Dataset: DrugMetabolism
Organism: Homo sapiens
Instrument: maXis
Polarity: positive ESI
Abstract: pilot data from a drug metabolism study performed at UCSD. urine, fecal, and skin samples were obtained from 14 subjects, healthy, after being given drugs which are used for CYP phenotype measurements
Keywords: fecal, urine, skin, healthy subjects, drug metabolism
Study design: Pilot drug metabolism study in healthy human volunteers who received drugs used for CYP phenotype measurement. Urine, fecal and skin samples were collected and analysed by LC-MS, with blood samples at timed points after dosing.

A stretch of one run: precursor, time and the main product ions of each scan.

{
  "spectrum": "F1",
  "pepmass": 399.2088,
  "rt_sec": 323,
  "peaks": [[83.060, 7.5], [139.101, 6.6], [244.070, 8.1], [257.953, 6.4], [273.934, 7.0], [343.903, 6.6], [356.685, 5.9], [365.336, 6.8], [379.012, 9.6], [379.313, 12.1], [380.320, 8.3], [397.271, 15.4], [397.325, 18.2], [399.209, 100.0]]
}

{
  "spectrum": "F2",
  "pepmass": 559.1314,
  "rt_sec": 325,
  "peaks": [[225.058, 7.3], [242.852, 6.3], [271.833, 6.5], [286.039, 7.1], [301.216, 13.8], [329.246, 6.9], [337.234, 6.9], [343.266, 8.3], [346.733, 5.8], [350.170, 8.1], [355.071, 9.4], [356.076, 11.3], [357.075, 9.8], [559.128, 100.0]]
}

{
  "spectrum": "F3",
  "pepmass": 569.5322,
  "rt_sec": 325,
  "peaks": [[181.078, 6.0], [184.890, 8.6], [282.273, 6.5], [283.290, 6.9], [330.837, 7.9], [332.313, 6.0], [334.172, 8.1], [499.251, 8.1], [535.368, 6.0], [550.739, 6.0], [551.536, 16.2], [566.567, 22.4], [567.570, 10.4], [569.535, 100.0]]
}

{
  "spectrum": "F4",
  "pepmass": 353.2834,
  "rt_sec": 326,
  "peaks": [[80.948, 14.7], [113.075, 19.2], [127.112, 12.4], [131.094, 20.8], [182.976, 13.7], [265.105, 16.0], [285.013, 15.6], [295.289, 15.0], [313.287, 48.5], [331.174, 20.5], [331.303, 100.0], [332.312, 17.3], [349.193, 20.8], [349.313, 18.2]]
}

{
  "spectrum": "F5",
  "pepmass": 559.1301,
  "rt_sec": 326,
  "peaks": [[196.865, 3.3], [223.887, 3.1], [281.171, 6.1], [301.210, 100.0], [302.212, 25.6], [303.216, 3.2], [305.019, 2.5], [356.072, 2.4], [357.066, 5.6], [373.092, 5.8], [519.101, 3.2], [519.259, 3.3], [557.380, 4.0], [559.133, 79.2]]
}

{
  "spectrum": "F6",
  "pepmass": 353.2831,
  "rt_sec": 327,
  "peaks": [[77.006, 11.0], [95.015, 12.1], [99.062, 9.6], [113.078, 20.2], [145.106, 7.1], [163.111, 7.6], [191.069, 7.1], [313.291, 54.8], [331.179, 9.4], [331.301, 100.0], [332.315, 13.8], [349.198, 10.6], [349.305, 7.8], [351.192, 11.9]]
}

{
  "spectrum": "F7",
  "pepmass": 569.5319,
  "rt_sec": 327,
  "peaks": [[281.297, 3.7], [282.271, 2.9], [283.277, 4.5], [300.304, 3.9], [310.311, 6.6], [311.308, 5.2], [317.251, 5.0], [328.347, 4.1], [551.521, 5.3], [553.509, 2.8], [566.358, 2.8], [566.453, 2.6], [567.571, 7.1], [569.533, 100.0]]
}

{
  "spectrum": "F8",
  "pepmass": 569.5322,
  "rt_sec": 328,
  "peaks": [[111.117, 5.0], [228.949, 5.2], [263.160, 5.9], [283.280, 6.7], [310.299, 5.5], [311.351, 5.2], [328.352, 6.4], [331.303, 6.7], [393.311, 6.0], [528.992, 5.2], [534.387, 7.1], [566.535, 5.0], [566.578, 12.8], [569.539, 100.0]]
}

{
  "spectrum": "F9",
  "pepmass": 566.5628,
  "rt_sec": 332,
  "peaks": [[239.235, 12.4], [281.295, 38.8], [282.279, 75.1], [283.283, 13.9], [299.305, 71.0], [301.315, 12.7], [309.329, 19.2], [310.310, 100.0], [311.301, 15.4], [327.335, 27.2], [389.965, 19.5], [497.723, 12.4], [512.270, 16.9], [564.653, 13.9]]
}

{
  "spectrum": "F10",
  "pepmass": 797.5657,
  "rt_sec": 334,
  "peaks": [[80.947, 17.2], [82.943, 15.6], [184.002, 14.4], [184.074, 11.7], [282.051, 9.5], [381.303, 23.3], [382.305, 9.8], [437.191, 100.0], [438.190, 35.6], [439.243, 12.6], [441.266, 17.2], [443.864, 9.8], [752.007, 10.4], [776.039, 10.4]]
}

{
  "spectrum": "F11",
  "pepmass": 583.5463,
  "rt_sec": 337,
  "peaks": [[83.020, 37.6], [117.020, 65.9], [198.865, 42.4], [219.037, 41.2], [241.067, 56.5], [242.843, 56.5], [297.126, 38.8], [299.138, 37.6], [465.020, 42.4], [470.720, 45.9], [521.335, 40.0], [549.608, 58.8], [581.279, 40.0], [583.543, 100.0]]
}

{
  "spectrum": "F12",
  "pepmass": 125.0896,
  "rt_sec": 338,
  "peaks": [[83.058, 100.0], [84.956, 35.1], [125.087, 73.0]]
}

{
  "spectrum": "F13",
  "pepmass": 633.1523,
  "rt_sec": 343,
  "peaks": [[223.058, 5.5], [224.072, 4.1], [299.050, 3.9], [308.092, 4.1], [349.201, 4.4], [355.073, 6.4], [371.101, 4.6], [373.097, 3.9], [445.117, 3.9], [464.289, 4.0], [487.408, 3.7], [493.358, 4.0], [555.445, 3.6], [633.148, 100.0]]
}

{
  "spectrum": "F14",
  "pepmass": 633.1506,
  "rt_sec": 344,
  "peaks": [[299.077, 1.2], [300.054, 1.4], [300.084, 1.4], [355.068, 3.4], [356.074, 2.9], [357.068, 3.2], [361.022, 1.3], [371.103, 6.1], [372.102, 1.7], [373.101, 4.0], [374.108, 2.0], [375.101, 1.2], [446.133, 1.2], [633.152, 100.0]]
}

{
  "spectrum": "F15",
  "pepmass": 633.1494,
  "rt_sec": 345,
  "peaks": [[80.948, 2.0], [286.034, 2.0], [299.060, 3.3], [331.100, 2.4], [355.079, 3.6], [356.067, 2.1], [357.058, 5.1], [358.063, 3.0], [371.103, 3.2], [372.099, 4.3], [373.101, 7.6], [374.104, 3.7], [399.762, 2.2], [633.150, 100.0]]
}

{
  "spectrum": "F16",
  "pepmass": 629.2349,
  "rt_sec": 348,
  "peaks": [[223.063, 11.9], [301.106, 8.2], [331.060, 8.6], [331.105, 100.0], [332.108, 21.8], [342.142, 6.4], [343.100, 29.7], [344.104, 9.3], [353.785, 6.7], [355.069, 12.5], [356.062, 10.7], [371.109, 10.1], [430.370, 6.4], [629.242, 56.3]]
}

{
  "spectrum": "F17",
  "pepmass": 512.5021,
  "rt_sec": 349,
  "peaks": [[133.085, 9.3], [151.075, 12.1], [179.065, 12.1], [235.970, 11.5], [283.263, 10.9], [333.348, 10.2], [368.281, 12.1], [369.181, 9.6], [439.177, 9.9], [460.431, 15.2], [481.433, 14.9], [509.251, 10.9], [510.290, 18.0], [512.504, 100.0]]
}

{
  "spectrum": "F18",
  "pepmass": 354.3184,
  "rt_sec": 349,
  "peaks": [[75.027, 9.4], [77.005, 28.4], [80.947, 8.4], [101.037, 8.2], [113.133, 7.9], [115.056, 7.9], [129.072, 14.5], [131.088, 25.5], [242.008, 7.3], [313.292, 46.6], [314.291, 19.9], [331.304, 100.0], [332.306, 30.7], [354.323, 36.8]]
}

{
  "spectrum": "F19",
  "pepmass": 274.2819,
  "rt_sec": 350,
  "peaks": [[150.953, 58.8], [172.935, 72.6], [188.999, 41.2], [231.134, 58.8], [256.257, 100.0]]
}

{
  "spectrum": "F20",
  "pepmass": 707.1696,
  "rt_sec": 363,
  "peaks": [[208.894, 1.8], [223.063, 1.7], [224.057, 1.6], [263.950, 1.7], [356.068, 2.0], [371.105, 1.6], [372.109, 2.7], [372.172, 2.0], [374.100, 1.7], [430.107, 1.6], [431.079, 3.1], [551.767, 1.7], [703.502, 1.9], [707.170, 100.0]]
}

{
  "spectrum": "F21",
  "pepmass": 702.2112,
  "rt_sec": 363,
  "peaks": [[167.053, 31.7], [223.072, 28.3], [225.041, 29.6], [281.050, 37.5], [297.088, 28.3], [299.061, 45.8], [355.069, 100.0], [356.069, 65.0], [359.027, 56.2], [371.102, 98.7], [372.099, 65.8], [373.091, 34.6], [429.078, 28.8], [445.126, 87.9]]
}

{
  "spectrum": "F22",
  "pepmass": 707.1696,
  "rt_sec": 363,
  "peaks": [[80.948, 0.9], [223.062, 2.6], [299.063, 1.0], [355.066, 1.5], [357.065, 1.6], [371.096, 1.1], [372.096, 3.2], [373.101, 3.6], [375.100, 0.9], [430.084, 1.2], [445.117, 1.4], [447.123, 1.9], [644.014, 1.6], [707.169, 100.0]]
}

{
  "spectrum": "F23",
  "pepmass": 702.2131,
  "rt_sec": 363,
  "peaks": [[223.061, 42.8], [281.050, 35.5], [285.007, 33.4], [297.082, 30.9], [299.060, 28.4], [341.016, 25.1], [355.068, 82.3], [356.071, 41.3], [359.028, 25.0], [371.100, 100.0], [372.102, 24.6], [429.095, 31.0], [430.096, 37.3], [445.120, 59.4]]
}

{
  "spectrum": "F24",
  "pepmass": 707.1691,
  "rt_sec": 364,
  "peaks": [[287.008, 0.9], [355.075, 0.9], [357.064, 1.7], [358.068, 1.1], [359.029, 1.5], [361.031, 1.5], [371.102, 1.2], [372.099, 2.1], [373.102, 0.9], [374.112, 1.1], [430.081, 0.9], [447.111, 2.7], [644.029, 1.0], [707.169, 100.0]]
}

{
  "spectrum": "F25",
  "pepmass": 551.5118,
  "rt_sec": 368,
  "peaks": [[176.991, 41.0], [222.972, 28.2], [256.817, 29.1], [384.152, 33.3], [447.102, 38.4], [471.352, 30.8], [501.483, 28.2], [508.212, 53.0], [519.468, 29.1], [530.974, 31.6], [532.002, 44.4], [549.605, 29.1], [549.820, 29.9], [551.512, 100.0]]
}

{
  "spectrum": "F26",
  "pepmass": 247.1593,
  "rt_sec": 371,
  "peaks": [[83.059, 10.1], [107.967, 8.4], [124.086, 100.0], [125.086, 18.9], [148.082, 13.1], [203.116, 10.1], [206.136, 21.7], [227.875, 6.5], [230.143, 6.0], [236.902, 7.5], [244.123, 9.0]]
}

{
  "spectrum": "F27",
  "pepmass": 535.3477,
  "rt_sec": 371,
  "peaks": [[80.948, 3.5], [108.959, 2.0], [118.971, 2.0], [281.297, 18.1], [282.277, 100.0], [283.248, 4.8], [283.279, 12.5], [299.306, 29.3], [300.309, 7.4], [304.922, 2.1], [356.390, 2.1], [393.841, 2.0], [489.806, 2.6], [499.380, 5.4]]
}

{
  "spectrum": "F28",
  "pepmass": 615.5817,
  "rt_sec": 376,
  "peaks": [[80.947, 10.8], [144.003, 11.2], [206.960, 12.9], [280.817, 11.2], [289.985, 10.5], [302.801, 13.9], [309.870, 12.9], [318.906, 13.6], [349.968, 13.2], [351.204, 10.5], [448.778, 10.8], [559.511, 11.2], [613.310, 10.8], [615.585, 100.0]]
}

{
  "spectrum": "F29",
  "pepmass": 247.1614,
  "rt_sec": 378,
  "peaks": [[80.948, 14.3], [124.086, 100.0], [125.088, 5.5], [148.086, 4.3], [163.960, 3.3], [165.118, 5.9], [182.967, 4.0], [189.113, 5.2], [206.136, 4.5]]
}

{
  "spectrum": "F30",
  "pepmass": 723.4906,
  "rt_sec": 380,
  "peaks": [[173.116, 3.6], [290.846, 4.1], [494.207, 3.8], [494.256, 4.2], [495.266, 10.5], [551.324, 13.1], [552.338, 5.3], [607.391, 15.5], [663.455, 35.8], [664.456, 12.1], [665.455, 5.6], [685.440, 100.0], [686.444, 39.9], [687.448, 8.3]]
}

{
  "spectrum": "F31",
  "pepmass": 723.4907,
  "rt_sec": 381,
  "peaks": [[327.073, 5.1], [439.205, 4.0], [495.261, 6.1], [496.269, 7.6], [551.333, 7.4], [552.338, 5.6], [607.404, 18.8], [608.395, 5.3], [663.462, 18.2], [664.459, 16.3], [666.466, 4.0], [685.367, 5.9], [685.436, 100.0], [686.443, 37.5]]
}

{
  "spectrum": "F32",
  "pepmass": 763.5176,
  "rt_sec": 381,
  "peaks": [[100.111, 8.2], [101.069, 100.0], [238.943, 9.9], [252.874, 8.5], [340.773, 8.8], [425.837, 9.1], [429.784, 19.5], [457.871, 8.8], [558.624, 9.6], [563.484, 10.8], [619.551, 8.5], [647.554, 14.5], [648.560, 19.5], [761.544, 9.4]]
}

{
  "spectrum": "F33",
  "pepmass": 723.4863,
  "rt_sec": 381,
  "peaks": [[225.883, 2.3], [419.292, 2.4], [439.195, 2.1], [495.263, 6.9], [551.332, 10.1], [607.391, 10.8], [608.388, 5.2], [663.453, 32.9], [664.454, 17.5], [665.473, 5.7], [685.322, 2.6], [685.434, 100.0], [686.441, 43.0], [687.447, 5.3]]
}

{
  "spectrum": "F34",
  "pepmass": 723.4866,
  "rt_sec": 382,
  "peaks": [[439.202, 5.3], [495.268, 3.7], [496.271, 4.4], [551.329, 6.7], [552.336, 5.5], [553.329, 3.3], [607.387, 11.4], [608.394, 3.9], [663.457, 28.7], [664.459, 16.4], [685.342, 2.4], [685.434, 100.0], [686.439, 32.8], [687.446, 6.8]]
}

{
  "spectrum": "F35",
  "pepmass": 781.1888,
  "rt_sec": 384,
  "peaks": [[157.082, 2.9], [223.061, 2.4], [299.062, 3.2], [355.064, 2.5], [356.074, 4.4], [371.100, 8.7], [372.100, 2.8], [373.102, 4.6], [431.088, 6.5], [432.102, 3.1], [445.112, 2.8], [446.117, 3.0], [505.099, 2.7], [781.190, 100.0]]
}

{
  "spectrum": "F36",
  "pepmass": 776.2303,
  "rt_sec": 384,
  "peaks": [[223.065, 30.3], [267.001, 21.1], [281.054, 28.0], [282.048, 22.0], [297.083, 21.7], [299.065, 33.9], [355.069, 100.0], [356.073, 55.7], [359.029, 53.0], [371.100, 80.7], [372.100, 40.2], [429.087, 45.5], [445.121, 52.4], [446.114, 23.2]]
}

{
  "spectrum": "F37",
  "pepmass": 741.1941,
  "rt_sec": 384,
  "peaks": [[149.045, 24.8], [221.082, 18.0], [225.041, 42.1], [239.097, 38.3], [281.053, 43.1], [299.061, 100.0], [326.967, 14.8], [342.018, 28.9], [357.060, 15.1], [359.027, 27.0], [429.079, 39.9], [440.720, 14.8], [503.101, 46.6], [685.433, 54.0]]
}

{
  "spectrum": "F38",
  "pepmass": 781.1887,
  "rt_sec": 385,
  "peaks": [[223.061, 1.7], [283.043, 2.1], [300.067, 1.9], [301.060, 2.1], [355.071, 6.3], [356.070, 5.3], [357.068, 3.9], [371.100, 9.0], [372.102, 3.6], [373.095, 5.1], [430.093, 2.3], [431.091, 3.0], [446.112, 1.8], [781.189, 100.0]]
}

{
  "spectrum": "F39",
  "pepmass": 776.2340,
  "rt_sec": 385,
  "peaks": [[223.061, 19.2], [267.000, 37.1], [281.052, 31.9], [297.085, 19.5], [299.061, 29.8], [355.067, 100.0], [356.068, 34.0], [357.071, 19.9], [359.026, 39.1], [371.099, 78.0], [372.102, 31.0], [429.086, 29.7], [445.119, 25.3], [503.108, 26.6]]
}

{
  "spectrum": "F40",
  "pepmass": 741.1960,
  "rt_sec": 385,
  "peaks": [[149.042, 42.2], [281.051, 44.1], [299.058, 100.0], [300.065, 30.8], [342.019, 35.2], [355.073, 37.5], [359.025, 84.1], [415.034, 37.5], [429.092, 34.6], [430.090, 29.2], [504.099, 35.2], [505.108, 34.0], [685.430, 58.1], [686.447, 27.0]]
}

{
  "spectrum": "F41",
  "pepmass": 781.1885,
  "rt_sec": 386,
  "peaks": [[223.066, 3.0], [297.079, 6.0], [355.066, 9.6], [357.069, 4.2], [371.099, 9.9], [372.104, 4.4], [373.102, 5.3], [431.073, 3.4], [445.120, 5.6], [446.123, 5.8], [448.120, 2.9], [505.112, 3.0], [663.449, 3.7], [781.188, 100.0]]
}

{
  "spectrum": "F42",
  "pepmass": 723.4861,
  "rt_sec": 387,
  "peaks": [[384.135, 2.7], [439.197, 4.6], [495.257, 7.0], [551.331, 12.0], [552.332, 6.8], [607.395, 17.6], [608.396, 9.7], [663.456, 38.1], [664.456, 14.0], [665.470, 4.3], [685.438, 100.0], [686.439, 39.7], [687.439, 5.6], [703.423, 2.8]]
}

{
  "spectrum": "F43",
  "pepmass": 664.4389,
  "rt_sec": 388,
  "peaks": [[123.044, 8.1], [214.920, 7.6], [327.077, 12.7], [333.844, 8.1], [439.201, 36.2], [440.205, 12.5], [495.267, 100.0], [496.275, 11.7], [551.331, 80.3], [552.331, 29.8], [571.288, 7.6], [607.395, 87.1], [608.399, 14.1], [626.815, 9.9]]
}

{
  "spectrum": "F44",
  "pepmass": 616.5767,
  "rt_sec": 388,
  "peaks": [[246.894, 27.6], [256.815, 39.8], [274.878, 35.0], [281.844, 36.6], [318.913, 30.9], [371.815, 27.6], [399.755, 31.7], [401.726, 27.6], [443.755, 40.6], [447.412, 30.1], [455.982, 53.6], [540.004, 47.2], [559.284, 31.7], [616.583, 100.0]]
}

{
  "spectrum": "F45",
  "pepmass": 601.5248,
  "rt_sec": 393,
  "peaks": [[229.035, 10.7], [254.818, 11.4], [258.820, 14.4], [299.190, 13.4], [303.273, 10.4], [339.147, 10.7], [365.144, 11.7], [485.391, 10.4], [543.011, 10.4], [564.155, 10.4], [598.422, 11.4], [599.444, 11.0], [599.477, 14.1], [601.529, 100.0]]
}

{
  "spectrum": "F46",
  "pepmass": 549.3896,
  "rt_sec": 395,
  "peaks": [[123.117, 44.5], [191.892, 51.9], [251.134, 94.4], [279.167, 59.3], [298.348, 66.7], [304.832, 48.2], [309.096, 50.0], [343.186, 50.0], [406.325, 66.7], [434.360, 51.9], [446.777, 68.5], [462.255, 100.0], [511.509, 55.6], [547.091, 57.4]]
}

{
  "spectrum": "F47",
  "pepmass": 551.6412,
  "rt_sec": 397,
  "peaks": [[80.948, 100.0], [158.964, 32.2], [178.896, 24.8], [198.854, 28.1], [242.848, 39.7], [263.203, 32.2], [298.363, 33.9], [307.141, 24.0], [353.272, 25.6], [368.840, 37.2], [438.191, 24.8], [451.149, 26.4], [514.935, 26.4], [546.842, 28.1]]
}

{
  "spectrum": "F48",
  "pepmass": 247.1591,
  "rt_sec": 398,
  "peaks": [[80.948, 7.1], [124.086, 100.0], [125.088, 17.0], [147.973, 5.3], [148.079, 5.4], [162.906, 5.1], [182.950, 3.4], [187.992, 8.1], [189.111, 10.5], [190.106, 2.7], [201.983, 3.7], [205.858, 6.3], [206.150, 5.3], [210.994, 4.8]]
}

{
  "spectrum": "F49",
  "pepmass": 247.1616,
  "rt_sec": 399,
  "peaks": [[80.949, 19.2], [82.942, 5.3], [107.964, 13.5], [123.970, 5.3], [124.041, 6.0], [124.086, 100.0], [125.088, 32.0], [138.904, 4.8], [165.113, 6.0], [194.867, 10.3], [206.140, 12.5], [217.872, 6.5], [230.139, 10.1]]
}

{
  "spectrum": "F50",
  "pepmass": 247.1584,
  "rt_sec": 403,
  "peaks": [[80.947, 30.5], [107.965, 10.2], [124.087, 100.0], [125.092, 6.1], [149.080, 5.2], [159.978, 8.7], [189.108, 6.1], [191.031, 7.7], [205.962, 6.1], [206.961, 8.2], [229.119, 6.4]]
}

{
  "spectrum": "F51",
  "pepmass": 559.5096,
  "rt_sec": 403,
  "peaks": [[80.948, 14.1], [107.968, 14.8], [176.071, 12.3], [198.999, 8.9], [218.921, 10.2], [227.022, 10.8], [271.873, 11.1], [282.922, 10.8], [320.946, 8.9], [386.181, 10.8], [527.299, 12.6], [556.307, 12.3], [556.405, 9.8], [559.508, 100.0]]
}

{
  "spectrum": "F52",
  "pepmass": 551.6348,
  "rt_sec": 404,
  "peaks": [[144.990, 14.2], [150.929, 13.4], [158.960, 13.4], [184.890, 13.8], [216.917, 12.1], [284.810, 15.4], [285.220, 19.0], [298.352, 15.8], [300.810, 14.6], [412.847, 19.8], [417.794, 12.1], [506.172, 17.8], [506.749, 12.5], [551.629, 100.0]]
}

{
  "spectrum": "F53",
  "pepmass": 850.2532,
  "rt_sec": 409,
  "peaks": [[223.064, 27.9], [267.001, 27.3], [281.047, 31.2], [297.081, 22.4], [299.057, 24.6], [355.069, 100.0], [356.068, 33.6], [359.027, 21.3], [360.022, 18.3], [371.102, 89.9], [372.097, 40.7], [374.105, 18.8], [445.124, 31.7], [447.118, 26.0]]
}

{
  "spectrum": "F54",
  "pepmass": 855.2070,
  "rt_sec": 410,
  "peaks": [[223.067, 3.9], [225.040, 3.3], [281.051, 4.8], [355.066, 14.5], [356.076, 11.0], [357.060, 5.7], [371.104, 7.0], [372.102, 5.5], [373.088, 5.8], [374.104, 7.5], [430.092, 4.5], [431.087, 4.1], [446.132, 5.1], [855.206, 100.0]]
}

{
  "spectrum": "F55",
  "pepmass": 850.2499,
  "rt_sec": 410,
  "peaks": [[223.056, 21.3], [262.101, 19.9], [297.088, 24.9], [299.062, 34.4], [300.066, 26.7], [355.064, 75.1], [356.069, 53.4], [357.067, 49.3], [371.104, 86.0], [372.101, 37.1], [429.092, 23.1], [430.089, 29.9], [445.130, 100.0], [563.386, 20.8]]
}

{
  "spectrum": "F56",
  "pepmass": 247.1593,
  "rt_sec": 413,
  "peaks": [[80.948, 7.9], [83.062, 5.9], [99.033, 8.8], [124.085, 100.0], [124.832, 11.2], [125.088, 22.6], [129.046, 7.2], [163.960, 7.5], [165.100, 7.0], [166.084, 6.4], [166.104, 11.0], [203.880, 5.7], [219.036, 11.2], [232.855, 6.1]]
}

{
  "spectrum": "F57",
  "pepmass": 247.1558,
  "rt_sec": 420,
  "peaks": [[80.950, 19.6], [124.085, 100.0], [125.091, 8.4], [129.937, 9.8], [148.084, 16.8], [159.976, 4.5], [165.111, 17.0], [166.120, 12.9], [191.026, 9.2], [206.136, 22.1], [212.876, 6.1]]
}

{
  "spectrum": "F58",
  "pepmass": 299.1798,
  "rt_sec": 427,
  "peaks": [[80.947, 12.5], [82.936, 6.1], [90.980, 7.5], [144.991, 5.9], [170.009, 7.1], [184.869, 5.6], [198.858, 5.2], [213.971, 5.4], [252.875, 6.6], [258.990, 8.0], [259.124, 4.7], [282.279, 8.9], [297.267, 7.8], [299.182, 100.0]]
}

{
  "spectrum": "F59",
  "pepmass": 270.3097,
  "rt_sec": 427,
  "peaks": [[82.943, 97.4], [125.129, 100.0], [132.986, 86.5], [148.083, 89.2], [153.026, 83.8]]
}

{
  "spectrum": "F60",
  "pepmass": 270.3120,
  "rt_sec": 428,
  "peaks": [[176.105, 6.2], [187.224, 4.3], [189.110, 6.0], [270.315, 100.0]]
}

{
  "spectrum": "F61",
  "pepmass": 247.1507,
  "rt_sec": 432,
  "peaks": [[74.978, 7.0], [80.950, 4.7], [124.086, 100.0], [125.088, 24.0], [165.116, 11.4], [200.924, 2.8], [206.143, 11.5]]
}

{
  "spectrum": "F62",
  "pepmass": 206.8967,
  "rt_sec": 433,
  "peaks": [[80.947, 100.0], [82.944, 29.4], [90.974, 6.3], [138.979, 4.8], [148.090, 3.7], [149.017, 4.9], [150.058, 5.7], [159.996, 4.3], [162.063, 4.9], [165.081, 4.5], [165.118, 5.6], [166.097, 8.2], [183.972, 4.8], [205.134, 5.4]]
}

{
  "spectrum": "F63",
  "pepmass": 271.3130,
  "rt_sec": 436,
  "peaks": [[104.992, 40.0], [138.908, 100.0], [189.111, 60.0], [202.878, 62.0], [254.245, 66.0]]
}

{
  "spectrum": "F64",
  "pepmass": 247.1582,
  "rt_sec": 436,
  "peaks": [[80.947, 29.7], [83.059, 11.6], [107.058, 4.3], [121.093, 5.6], [123.927, 4.6], [124.086, 100.0], [125.086, 27.4], [126.076, 2.7], [129.941, 4.0], [131.940, 5.3], [148.084, 4.1], [205.989, 3.0], [206.139, 7.3]]
}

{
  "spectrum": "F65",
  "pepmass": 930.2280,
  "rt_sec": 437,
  "peaks": [[238.856, 18.0], [265.218, 20.2], [266.855, 28.4], [355.075, 20.8], [356.089, 26.2], [371.041, 18.0], [371.098, 27.9], [389.042, 18.6], [428.819, 18.0], [450.689, 27.3], [469.760, 29.0], [523.114, 23.5], [600.789, 18.0], [930.229, 100.0]]
}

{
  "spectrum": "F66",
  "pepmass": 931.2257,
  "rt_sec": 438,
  "peaks": [[318.858, 10.4], [336.893, 7.6], [369.006, 7.4], [536.859, 7.2], [569.799, 7.4], [570.758, 7.4], [581.123, 7.2], [612.838, 7.6], [620.977, 9.5], [634.979, 7.4], [783.033, 7.2], [929.137, 13.5], [929.227, 100.0], [931.220, 87.3]]
}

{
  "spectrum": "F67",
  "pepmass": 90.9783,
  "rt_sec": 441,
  "peaks": [[78.998, 26.5], [79.996, 5.2], [83.995, 4.3], [84.944, 3.0], [87.981, 5.7], [88.004, 100.0], [89.003, 14.0]]
}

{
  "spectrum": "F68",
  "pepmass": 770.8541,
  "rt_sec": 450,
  "peaks": [[158.964, 56.8], [223.912, 6.9], [226.953, 100.0], [227.958, 6.6], [310.927, 7.4], [327.829, 7.2], [362.922, 34.5], [408.880, 9.2], [430.913, 33.5], [498.892, 9.5], [499.033, 9.5], [509.763, 8.2], [566.902, 7.9], [634.853, 14.8]]
}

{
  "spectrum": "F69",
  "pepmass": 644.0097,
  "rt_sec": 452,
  "peaks": [[191.947, 8.8], [250.940, 13.3], [259.841, 9.5], [282.909, 9.5], [310.886, 10.5], [339.034, 10.9], [391.894, 11.9], [546.227, 10.9], [558.112, 15.0], [558.199, 12.2], [561.805, 11.6], [568.249, 10.2], [623.818, 13.6], [644.013, 100.0]]
}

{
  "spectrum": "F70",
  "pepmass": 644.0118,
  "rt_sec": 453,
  "peaks": [[212.860, 12.7], [254.977, 10.0], [281.966, 8.7], [365.929, 9.0], [432.814, 8.3], [449.761, 7.7], [460.814, 7.7], [471.749, 8.3], [541.730, 9.3], [564.698, 8.7], [566.989, 8.7], [570.752, 9.3], [580.184, 13.7], [644.011, 100.0]]
}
